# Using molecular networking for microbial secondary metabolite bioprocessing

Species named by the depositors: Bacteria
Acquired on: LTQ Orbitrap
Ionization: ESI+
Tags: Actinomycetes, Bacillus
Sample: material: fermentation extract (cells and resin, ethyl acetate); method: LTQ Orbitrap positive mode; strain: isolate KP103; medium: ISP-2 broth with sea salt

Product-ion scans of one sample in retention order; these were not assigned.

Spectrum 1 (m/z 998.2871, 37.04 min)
<peaks>
273.8174 : 22
299.0611 : 16
355.0686 : 49
359.0272 : 23
371.0998 : 25
429.0869 : 100
445.1182 : 22
503.1057 : 83
963.2454 : 88
974.0608 : 10
</peaks>

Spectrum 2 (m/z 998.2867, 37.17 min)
<peaks>
273.8176 : 15
299.0610 : 12
355.0686 : 57
359.0270 : 25
371.1001 : 28
429.0870 : 98
445.1186 : 19
503.1057 : 96
963.2460 : 100
964.2467 : 35
</peaks>

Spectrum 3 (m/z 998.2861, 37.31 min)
<peaks>
273.8180 : 14
299.0609 : 15
355.0688 : 56
359.0275 : 23
371.1003 : 26
429.0873 : 100
445.1190 : 20
503.1060 : 88
519.1370 : 7
963.2463 : 90
</peaks>

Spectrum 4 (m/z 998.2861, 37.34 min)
<peaks>
273.8180 : 12
299.0608 : 13
355.0688 : 57
359.0275 : 28
371.1003 : 26
429.0872 : 99
445.1189 : 20
503.1061 : 88
963.2467 : 100
964.2480 : 29
</peaks>

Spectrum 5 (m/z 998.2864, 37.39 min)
<peaks>
299.0608 : 12
355.0687 : 53
359.0273 : 24
371.1004 : 24
429.0872 : 100
445.1187 : 20
503.1060 : 87
519.1364 : 7
963.2464 : 90
973.9233 : 5
</peaks>

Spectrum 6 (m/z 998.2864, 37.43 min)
<peaks>
299.0609 : 13
355.0687 : 57
359.0273 : 26
371.1003 : 27
429.0872 : 100
445.1186 : 23
503.1058 : 94
504.1063 : 8
963.2460 : 99
964.2473 : 22
</peaks>

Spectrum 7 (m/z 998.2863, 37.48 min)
<peaks>
273.8176 : 10
299.0608 : 12
355.0687 : 53
359.0271 : 26
371.1001 : 23
429.0871 : 97
445.1186 : 21
503.1058 : 90
963.2459 : 100
964.2475 : 21
</peaks>

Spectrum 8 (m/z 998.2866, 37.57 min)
<peaks>
273.8174 : 12
299.0606 : 15
355.0685 : 58
359.0272 : 27
371.1001 : 25
429.0871 : 100
445.1186 : 22
503.1057 : 93
519.1370 : 7
963.2457 : 95
</peaks>

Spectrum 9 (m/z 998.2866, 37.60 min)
<peaks>
273.8175 : 11
299.0609 : 11
355.0685 : 54
359.0273 : 26
371.1000 : 24
429.0869 : 96
445.1183 : 19
503.1055 : 84
963.2456 : 100
964.2462 : 14
</peaks>

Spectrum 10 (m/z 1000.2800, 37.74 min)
<peaks>
355.0689 : 45
359.0276 : 22
371.1002 : 24
429.0874 : 82
430.0882 : 35
445.1190 : 18
503.1061 : 66
504.1067 : 41
963.2469 : 58
964.2477 : 100
</peaks>

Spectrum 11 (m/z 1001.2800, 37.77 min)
<peaks>
355.0690 : 32
371.1003 : 16
429.0874 : 48
430.0882 : 26
431.0847 : 25
503.1060 : 38
504.1062 : 26
505.1040 : 30
964.2482 : 31
965.2468 : 100
</peaks>

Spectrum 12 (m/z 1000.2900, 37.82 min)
<peaks>
273.8174 : 26
355.0685 : 49
359.0274 : 24
371.0996 : 25
429.0870 : 91
430.0878 : 37
503.1058 : 80
504.1059 : 43
963.2460 : 50
964.2476 : 100
</peaks>
